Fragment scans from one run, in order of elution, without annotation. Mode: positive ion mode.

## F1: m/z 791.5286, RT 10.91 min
[791.5281, 100];
[535.2866, 8];
[184.0727, 5];
[789.5543, 4];
[511.2873, 3];
[615.5002, 2];
[185.0792, 2];
[190.9045, 2];
[536.2964, 1];
[616.4942, 1];
[483.2860, 1];
[537.2930, 1];
[338.2784, 1];
[491.2971, 1]

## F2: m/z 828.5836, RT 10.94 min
[313.2747, 100];
[337.2734, 96];
[575.5038, 63];
[338.2771, 22];
[314.2763, 19];
[576.5042, 17];
[263.2369, 14];
[245.2264, 9];
[239.2393, 7];
[577.5082, 4];
[109.1006, 4];
[339.2823, 4];
[325.2711, 3];
[315.2802, 3];
[264.2425, 3];
[123.1172, 2];
[825.5839, 2];
[587.5009, 2]

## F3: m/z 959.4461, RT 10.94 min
[791.5297, 100];
[792.5303, 46];
[793.5359, 14];
[789.5469, 5];
[535.2895, 4];
[794.5447, 3];
[511.2850, 3];
[790.5593, 2];
[957.6556, 2]

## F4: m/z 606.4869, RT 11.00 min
[606.4866, 100];
[308.2971, 4];
[604.5430, 4];
[322.2804, 4];
[603.5318, 4]

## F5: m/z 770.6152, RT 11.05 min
[262.2520, 100];
[590.5510, 20];
[572.5416, 20];
[263.2543, 18];
[573.5443, 15];
[280.2632, 14];
[591.5587, 10];
[574.5522, 9];
[250.2497, 8];
[245.2264, 8];
[328.3177, 8];
[752.5985, 7];
[560.5410, 7];
[491.2949, 5];
[561.5449, 5];
[768.5895, 4];
[121.1028, 4];
[233.2261, 3]

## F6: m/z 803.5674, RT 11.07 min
[803.5673, 100];
[801.5479, 9]

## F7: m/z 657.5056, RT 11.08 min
[657.5074, 100];
[655.4946, 7];
[319.2266, 3];
[341.3091, 2];
[655.4219, 2];
[321.2396, 2]

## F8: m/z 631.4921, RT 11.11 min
[631.4926, 100];
[629.5587, 18];
[628.7651, 3];
[585.5287, 3];
[629.1002, 3];
[629.4321, 3]

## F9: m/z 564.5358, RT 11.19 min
[546.5252, 100];
[284.2934, 62];
[266.2834, 41];
[547.5329, 40];
[282.2797, 35];
[310.3081, 29];
[285.2984, 13];
[528.5156, 11];
[267.2876, 10];
[548.5336, 10];
[299.3067, 9];
[327.3366, 6];
[529.5212, 6];
[254.2827, 6];
[283.2824, 5];
[302.3026, 5];
[311.3082, 5];
[281.2936, 5]

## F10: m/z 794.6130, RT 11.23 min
[794.6130, 100]

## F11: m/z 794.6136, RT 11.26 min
[794.6129, 100];
[791.5664, 1]

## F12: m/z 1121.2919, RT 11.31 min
[1121.2936, 100];
[309.2798, 36];
[310.2825, 8];
[227.2010, 8];
[265.2521, 5];
[1117.7734, 3]

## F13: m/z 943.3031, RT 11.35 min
[943.3066, 100];
[309.2790, 12];
[608.5018, 8];
[310.2825, 8];
[609.4989, 7];
[941.6258, 5]

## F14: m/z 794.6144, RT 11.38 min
[794.6109, 100];
[791.5690, 20];
[792.5659, 16];
[537.2990, 9];
[511.2859, 8];
[608.4984, 6]

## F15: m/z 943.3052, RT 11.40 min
[943.3100, 100];
[309.2798, 21];
[608.4979, 5];
[941.6243, 4]

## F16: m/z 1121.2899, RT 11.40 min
[1121.2943, 100];
[309.2774, 33];
[310.2791, 12];
[227.1989, 11];
[1118.8262, 6];
[1118.7690, 5]

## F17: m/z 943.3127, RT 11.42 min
[943.3091, 100];
[309.2766, 15];
[779.5575, 6];
[941.6410, 5];
[877.5788, 4]

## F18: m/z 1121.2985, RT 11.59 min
[1121.2941, 100];
[309.2776, 22];
[227.2023, 6];
[310.2813, 6];
[1118.2993, 5];
[1118.8099, 4];
[1118.7465, 3];
[265.2550, 3];
[1119.7725, 3]

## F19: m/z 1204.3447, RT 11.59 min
[1204.3433, 100];
[309.2790, 21];
[307.2614, 14];
[1201.3582, 11];
[1200.8517, 9];
[310.2823, 8];
[1201.8531, 8];
[1202.3623, 6];
[1121.7968, 4];
[1121.2836, 4]

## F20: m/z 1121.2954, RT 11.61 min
[1121.2938, 100];
[309.2784, 24];
[310.2772, 7];
[227.1969, 4];
[265.2484, 3];
[135.1161, 3];
[1118.3154, 3];
[283.2626, 3]

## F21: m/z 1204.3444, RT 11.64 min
[1204.3422, 100];
[309.2789, 20];
[1201.8499, 11];
[307.2625, 9];
[1201.3512, 9];
[1200.8445, 8];
[1202.3557, 8];
[1121.7888, 4];
[1202.8367, 4];
[310.2786, 4];
[1122.2975, 3];
[1120.7919, 3];
[1121.2883, 3];
[308.2622, 2];
[1200.3323, 2];
[263.2401, 2]

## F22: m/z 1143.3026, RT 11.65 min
[1143.3077, 100];
[309.2788, 17];
[1140.7676, 9];
[1141.1096, 9];
[1140.4211, 8];
[1139.7701, 7];
[227.1981, 7];
[310.2857, 5];
[1139.4066, 4];
[1140.0903, 4];
[639.5014, 4];
[1141.7755, 3]

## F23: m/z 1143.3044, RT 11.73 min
[1143.3060, 100];
[309.2802, 12];
[1139.7582, 10];
[1140.4380, 6];
[227.2003, 6];
[1141.4388, 6];
[1141.7726, 5];
[1141.1069, 5]

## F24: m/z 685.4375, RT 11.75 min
[685.4390, 100];
[685.5391, 5]

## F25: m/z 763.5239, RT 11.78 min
[184.0728, 100];
[101.0701, 60];
[760.5818, 12];
[185.0746, 11];
[761.5879, 6];
[102.0736, 5]

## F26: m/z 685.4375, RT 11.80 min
[685.4374, 100]

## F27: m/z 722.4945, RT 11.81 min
[685.4372, 100];
[686.4412, 26];
[607.3937, 15];
[551.3279, 11];
[663.4559, 10];
[495.2679, 9];
[552.3336, 5];
[608.3947, 4];
[664.4595, 4];
[496.2738, 4];
[439.2018, 2]

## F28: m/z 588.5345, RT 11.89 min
[306.2787, 100];
[308.2929, 80];
[324.2904, 37];
[307.2821, 32];
[326.3055, 26];
[309.2969, 15];
[310.3037, 11];
[327.3093, 8];
[325.2938, 7];
[585.4969, 6];
[237.9801, 4];
[247.2390, 4]

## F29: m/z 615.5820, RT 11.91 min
[615.5813, 100];
[612.5281, 2]

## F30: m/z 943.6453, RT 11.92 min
[943.6437, 100];
[309.2787, 12];
[615.5013, 5]

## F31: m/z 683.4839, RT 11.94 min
[615.4965, 100];
[616.4991, 44];
[617.5010, 11];
[90.9765, 4]

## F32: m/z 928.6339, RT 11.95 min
[928.6327, 100];
[309.2820, 15];
[926.3062, 7];
[925.7087, 6];
[926.6243, 6]

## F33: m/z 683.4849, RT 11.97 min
[615.4974, 100];
[616.4996, 40];
[617.5088, 6];
[90.9766, 4]

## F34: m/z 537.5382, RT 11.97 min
[282.2794, 100];
[299.3069, 22];
[283.2833, 22];
[281.2948, 15];
[300.3101, 5];
[537.5377, 5]

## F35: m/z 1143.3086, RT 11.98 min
[1143.3064, 100];
[309.2767, 8];
[1139.7543, 6];
[1141.1124, 4];
[227.1989, 4];
[1140.8317, 3];
[1140.7549, 3];
[1140.0952, 3]

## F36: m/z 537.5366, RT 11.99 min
[282.2792, 100];
[299.3054, 21];
[283.2822, 19];
[281.2947, 14];
[300.3078, 4];
[537.5373, 3];
[284.2865, 2]

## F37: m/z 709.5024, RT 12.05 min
[641.5117, 100];
[642.5164, 51];
[643.5173, 11];
[327.2261, 5];
[90.9764, 3];
[644.5215, 2]

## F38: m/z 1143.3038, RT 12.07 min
[1143.3068, 100];
[309.2806, 14];
[1141.1005, 5];
[1141.4395, 4];
[1140.0917, 4];
[1139.7526, 4];
[1140.4475, 2];
[310.2797, 2];
[1140.7974, 2];
[1141.3035, 2];
[227.1997, 2]

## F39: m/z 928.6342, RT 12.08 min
[928.6351, 100];
[309.2797, 9];
[925.9701, 7];
[926.2965, 5];
[926.7335, 4];
[925.7078, 4];
[925.6198, 4];
[926.9971, 3]

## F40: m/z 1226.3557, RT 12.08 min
[1226.3575, 100];
[309.2794, 9];
[1223.3683, 5];
[307.2627, 5];
[1223.8708, 5];
[1224.3872, 5];
[310.2823, 4];
[1222.8594, 3];
[1224.8357, 2];
[1142.8048, 2];
[1143.8173, 2];
[1144.3065, 2]

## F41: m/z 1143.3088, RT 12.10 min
[1143.3066, 100];
[309.2760, 16];
[1140.7678, 6];
[227.2011, 6];
[310.2829, 5];
[1141.1021, 4];
[1139.7847, 3];
[1140.4434, 3];
[1141.2778, 3];
[1140.1046, 3];
[1141.7697, 3]

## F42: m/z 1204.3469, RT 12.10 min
[1204.3468, 100];
[309.2782, 13];
[1201.3582, 12];
[307.2624, 8];
[1201.8667, 7];
[1202.3510, 6];
[1200.8430, 5];
[1120.7880, 2];
[310.2840, 2];
[1121.3010, 2]

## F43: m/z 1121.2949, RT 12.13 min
[1121.2938, 100];
[309.2776, 14];
[227.2022, 5];
[1118.8197, 3];
[1118.3177, 3];
[310.2864, 3];
[1119.7424, 2]

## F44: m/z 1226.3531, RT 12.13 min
[1226.3600, 100];
[309.2792, 16];
[307.2590, 7];
[1223.3721, 7];
[1224.3663, 7];
[1223.8571, 6];
[1222.8512, 5];
[310.2808, 4];
[1143.7997, 4]

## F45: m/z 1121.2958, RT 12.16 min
[1121.2954, 100];
[309.2809, 16];
[227.2000, 4];
[310.2852, 3];
[1118.3182, 2];
[1118.8353, 2];
[1118.7570, 2];
[1119.3179, 2];
[1066.3741, 1]

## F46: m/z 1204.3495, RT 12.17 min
[1204.3459, 100];
[309.2808, 9];
[1201.3464, 8];
[1201.8594, 6];
[1200.8499, 5];
[1202.3633, 5];
[1120.7887, 4];
[307.2626, 4];
[1121.2980, 4];
[1200.3412, 3];
[310.2819, 3];
[1121.7719, 3];
[123.1175, 2];
[1122.2935, 2];
[308.2660, 2]

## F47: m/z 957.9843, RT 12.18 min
[957.9881, 100];
[309.2791, 12];
[215.9988, 5];
[310.2887, 5];
[954.2206, 4]

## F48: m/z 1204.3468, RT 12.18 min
[1204.3439, 100];
[1201.8456, 9];
[309.2790, 8];
[1201.3424, 7];
[1200.8558, 6];
[1121.8057, 5];
[1202.3441, 5];
[1121.3040, 3];
[1120.7952, 3];
[1122.3027, 3];
[307.2650, 3];
[1120.7498, 2];
[1143.3031, 2]

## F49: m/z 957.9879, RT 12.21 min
[957.9844, 100];
[309.2786, 10];
[943.6511, 5]

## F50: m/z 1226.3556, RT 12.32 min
[1226.3553, 100];
[1223.3701, 10];
[309.2737, 10];
[1223.8497, 7];
[1143.8076, 5];
[1143.2966, 4];
[1224.3643, 4];
[1222.8706, 3];
[1142.8136, 3];
[1224.8210, 3]

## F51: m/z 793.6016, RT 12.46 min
[793.5975, 100];
[513.3566, 16];
[195.0995, 6];
[491.3779, 5];
[514.3546, 5];
[621.4965, 3];
[599.5107, 3];
[600.4987, 3];
[622.4927, 1];
[492.3706, 1]

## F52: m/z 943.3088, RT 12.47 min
[943.3116, 100];
[309.2811, 13];
[941.2984, 3];
[793.5886, 3]

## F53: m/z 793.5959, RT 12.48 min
[793.5984, 100];
[513.3557, 13];
[514.3619, 8];
[195.0994, 6];
[491.3738, 5];
[621.4786, 2];
[492.3800, 2];
[599.4944, 2]

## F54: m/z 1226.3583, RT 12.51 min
[1226.3558, 100];
[309.2785, 11];
[1223.3707, 10];
[1223.8695, 9];
[307.2637, 7];
[1142.8009, 4];
[1224.1339, 4];
[1224.3977, 3]

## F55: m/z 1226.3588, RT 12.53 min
[1226.3574, 100];
[1223.3538, 9];
[309.2797, 8];
[307.2630, 5];
[1222.8635, 4];
[1223.8485, 4];
[1224.3700, 4];
[1143.8054, 3];
[1142.7935, 3];
[308.2692, 3];
[1120.7776, 2];
[1169.0984, 2];
[1143.3336, 2]

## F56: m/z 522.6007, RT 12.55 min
[522.5959, 100];
[173.9883, 8]

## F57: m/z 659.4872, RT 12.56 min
[591.4938, 100];
[592.5021, 30];
[593.5012, 13];
[90.9778, 6];
[657.4525, 6]

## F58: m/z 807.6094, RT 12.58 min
[807.6120, 100];
[173.9884, 27];
[215.9995, 25];
[527.3707, 20];
[209.1154, 14];
[528.3799, 7];
[505.3935, 6];
[643.5300, 5];
[621.4799, 4];
[622.4930, 3];
[617.5223, 3]

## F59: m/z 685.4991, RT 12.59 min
[617.5140, 100];
[618.5160, 39];
[619.5217, 11];
[90.9765, 4];
[301.2056, 3];
[617.5891, 3];
[620.5269, 2]

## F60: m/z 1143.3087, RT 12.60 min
[1143.3103, 100];
[309.2780, 8];
[1139.7539, 4];
[1139.4115, 3];
[227.1931, 3];
[310.2802, 2];
[1140.7753, 2];
[1141.7800, 2];
[1140.4286, 2];
[1141.4321, 2];
[1141.1029, 2]

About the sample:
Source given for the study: food metagenome
Instrument: maXis
Study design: Food and beverage samples from Italy, including plants, insects, dairy and processed foods, were profiled by untargeted LC-MS/MS after ethanol-water extraction. The design is a survey of many food types, with no treatment groups.
Method: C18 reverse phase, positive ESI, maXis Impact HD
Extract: ethanol-water (19:1)
Material: donut wine
Food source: plant
Title: GFOP - Food - Italy - Italy plate2
